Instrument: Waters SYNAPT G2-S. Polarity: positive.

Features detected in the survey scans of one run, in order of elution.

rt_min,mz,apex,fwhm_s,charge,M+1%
10.16,219.098,2.6e2,16,-,-
10.16,131.079,2.4e2,15,-,-
10.16,175.107,2.3e2,18,-,-
10.19,140.990,5.3e2,49,-,-
10.19,237.147,4.5e2,27,-,-
10.19,111.962,4.2e2,58,-,-
10.19,251.159,3.6e2,28,-,-
10.19,159.110,3.5e2,18,-,-
10.19,127.974,3.4e2,17,-,-
10.19,179.138,3.2e2,66,-,-
10.19,275.159,3.2e2,8,-,-
10.19,187.107,3.1e2,22,-,-
10.19,93.063,2.4e2,14,-,-
10.19,197.911,2.2e2,38,-,-
10.19,145.095,2.0e2,64,-,-
10.19,79.047,1.5e2,10,-,-
10.22,397.275,3.8e2,18,-,-
10.22,135.074,3.4e2,24,-,-
10.22,137.090,2.5e2,29,-,-
10.22,333.206,2.1e2,10,-,-
10.25,311.149,5.9e2,10,-,-
10.25,218.153,4.2e2,44,-,-
10.25,123.110,3.0e2,34,-,-
10.25,297.165,2.5e2,33,-,-
10.25,281.174,2.2e2,10,-,-
10.30,250.179,6.2e2,20,-,-
10.30,203.104,2.8e2,22,-,-
10.30,187.122,2.1e2,11,-,-
10.33,197.125,5.4e2,16,-,-
10.33,126.953,5.3e2,30,-,-
10.33,295.197,4.6e2,10,-,-
10.33,213.105,4.0e2,42,-,-
10.33,229.102,3.0e2,19,-,-
10.33,352.197,2.9e2,16,-,-
10.33,273.094,2.8e2,20,-,-
10.33,305.211,2.7e2,30,-,-
10.33,323.184,2.7e2,38,-,-
10.36,161.090,4.6e2,44,-,-
10.36,95.078,3.7e2,27,-,-
10.36,225.147,3.6e2,12,-,-
10.36,115.973,3.4e2,63,-,-
10.36,439.217,2.9e2,9,-,-
10.36,219.169,2.5e2,26,-,-
10.36,149.090,2.0e2,36,-,-
10.36,185.110,1.9e2,14,-,-
10.40,351.160,3.2e2,11,-,-
10.40,205.119,3.0e2,40,-,-
10.40,233.187,2.2e2,18,-,-
10.43,277.176,6.2e2,22,-,-
10.43,246.859,5.3e2,9,-,-
10.43,558.397,4.6e2,24,-,-
10.43,181.105,3.3e2,27,-,-
10.43,353.198,2.6e2,20,-,-
10.48,90.500,5.9e2,15,-,-
10.48,111.085,5.5e2,17,-,-
10.48,229.141,3.6e2,15,-,-
10.48,309.207,3.5e2,36,-,-
10.48,237.182,3.1e2,42,-,-
10.48,214.913,3.0e2,41,-,-
10.48,116.968,2.9e2,47,-,-
10.48,126.964,1.9e2,47,-,-
10.48,347.221,1.9e2,22,-,-
10.48,115.048,1.5e2,24,-,-
10.52,361.183,5.1e2,17,-,-
10.52,217.157,4.2e2,15,-,-
10.52,127.972,2.9e2,52,-,-
10.55,245.149,4.7e2,13,-,-
10.55,667.440,4.7e2,11,-,-
10.55,233.150,4.0e2,36,-,-
10.55,223.166,3.5e2,38,-,-
10.55,251.198,3.4e2,18,-,-
10.55,205.156,3.2e2,34,-,-
10.55,313.201,3.2e2,18,-,-
10.55,392.162,3.0e2,27,-,-
10.55,89.499,2.9e2,22,-,-
10.55,95.966,2.4e2,44,-,-
10.55,97.984,2.2e2,11,-,-
10.55,183.134,2.2e2,38,-,-
10.55,227.122,2.1e2,16,-,-
10.58,263.161,4.6e2,29,-,-
10.58,233.075,4.2e2,42,-,-
10.58,78.992,4.2e2,15,-,-
10.58,216.125,4.1e2,17,-,-
10.58,114.958,4.0e2,83,-,-
10.58,231.137,3.5e2,25,-,-
10.58,125.959,3.2e2,49,-,-
10.58,77.031,2.1e2,16,-,-
10.61,345.206,6.1e2,20,-,-
10.61,137.958,4.9e2,27,-,-
10.61,379.226,4.4e2,9,-,-
10.61,293.172,4.1e2,21,-,-
10.61,285.094,3.7e2,11,-,-
10.61,193.157,3.4e2,17,-,-
10.61,179.059,2.9e2,45,-,-
10.61,279.155,2.6e2,15,-,-
10.61,327.200,2.5e2,15,-,-
10.61,451.163,1.8e2,13,-,-
10.64,138.966,3.4e2,54,-,-
10.64,429.246,3.0e2,73,-,-
10.64,251.165,2.8e2,19,-,-
10.64,295.199,2.5e2,13,-,-
10.64,179.101,2.5e2,62,-,-
10.70,372.315,5.4e2,7,-,-
10.70,457.281,4.3e2,19,-,-
10.70,195.133,4.0e2,30,-,-
10.70,88.995,2.8e2,59,-,-
10.73,261.110,5.3e2,21,-,-
10.73,140.956,4.0e2,17,-,-
10.73,159.111,3.8e2,23,-,-
10.73,131.079,3.8e2,36,-,-
10.73,142.979,2.8e2,23,-,-
10.73,83.078,2.6e2,13,-,-
10.76,143.975,3.8e2,31,-,-
10.76,170.091,3.0e2,45,-,-
10.76,203.103,2.2e2,19,-,-
10.79,236.166,5.9e2,43,-,-
10.79,167.138,3.9e2,12,-,-
10.79,221.149,3.7e2,17,-,-
10.79,107.079,3.6e2,107,-,-
10.79,319.228,3.6e2,20,-,-
10.79,135.073,3.5e2,21,-,-
10.79,151.105,3.2e2,50,-,-
10.79,339.343,2.6e2,17,-,-
10.79,93.062,2.1e2,14,-,-
10.79,122.090,1.6e2,16,-,-
10.83,311.185,5.7e2,14,-,-
10.83,182.185,4.9e2,27,-,-
10.83,207.170,4.6e2,36,-,-
10.83,303.195,4.2e2,7,-,-
10.83,177.158,3.9e2,23,-,-
10.83,441.307,3.6e2,18,-,-
10.83,157.076,3.2e2,16,-,-
10.83,71.933,2.4e2,10,-,-
10.83,101.950,2.1e2,21,-,-
10.83,114.084,2.0e2,10,-,-
10.83,85.058,1.9e2,16,-,-
10.85,301.181,5.1e2,34,-,-
10.85,329.210,4.9e2,8,-,-
10.85,173.148,4.8e2,17,-,-
10.85,201.160,3.4e2,36,-,-
10.85,275.198,2.2e2,23,-,-
10.87,184.880,5.7e2,38,-,-
10.87,255.155,4.0e2,14,-,-
10.87,91.498,3.5e2,38,-,-
10.87,133.968,2.7e2,34,-,-
10.87,281.210,2.7e2,23,-,-
10.87,279.193,2.6e2,12,-,-
10.87,172.163,2.5e2,27,-,-
10.93,237.144,5.9e2,12,-,-
10.93,265.176,5.0e2,23,-,-
10.93,149.127,4.8e2,12,-,-
10.93,193.155,4.0e2,47,-,-
10.93,325.236,3.8e2,25,-,-
10.93,242.884,3.6e2,11,-,-
10.93,230.887,3.5e2,25,-,-
10.93,81.063,3.2e2,85,-,-
10.93,123.110,2.6e2,27,-,-
10.93,305.211,2.3e2,13,-,-
10.93,327.194,2.3e2,20,-,-
10.96,381.265,5.6e2,11,-,-
10.96,179.059,4.4e2,35,-,-
10.96,397.240,3.6e2,8,-,-
10.96,291.197,3.1e2,21,-,-
10.96,279.157,2.1e2,15,-,-
10.99,365.204,5.9e2,25,-,-
10.99,507.232,5.7e2,23,-,-
10.99,116.101,3.8e2,15,-,-
10.99,309.149,3.3e2,32,-,-
10.99,195.097,2.2e2,21,-,-
11.03,225.109,6.0e2,27,-,-
11.03,112.960,4.1e2,38,-,-
11.03,364.079,3.8e2,19,-,-
11.03,109.962,3.8e2,62,-,-
11.03,77.031,3.7e2,19,-,-
11.03,283.225,3.4e2,22,-,-
11.03,311.218,2.2e2,11,-,-
11.03,111.038,2.2e2,17,-,-
11.03,253.119,2.1e2,22,-,-
11.06,101.958,4.4e2,103,-,-
11.06,127.973,3.7e2,33,-,-
11.06,142.981,3.3e2,32,-,-
11.06,323.163,3.3e2,17,-,-
11.06,167.981,2.9e2,85,-,-
11.06,195.170,2.6e2,29,-,-
11.12,189.159,2.5e2,29,-,-
11.14,842.333,4.7e2,7,-,-
11.14,203.177,2.3e2,18,-,-
11.18,732.571,5.6e2,11,-,-
11.18,671.291,4.8e2,7,-,-
11.18,281.098,4.5e2,21,-,-
11.18,247.165,2.9e2,13,-,-
11.18,101.950,1.7e2,13,-,-
11.21,215.885,5.6e2,67,-,-
11.21,187.106,3.7e2,7,-,-
11.21,165.123,3.0e2,25,-,-
11.21,411.146,3.0e2,20,-,-
11.21,133.923,1.9e2,25,-,-
11.24,275.162,4.6e2,20,-,-
11.24,295.226,4.2e2,52,-,-
11.24,350.253,4.2e2,27,-,-
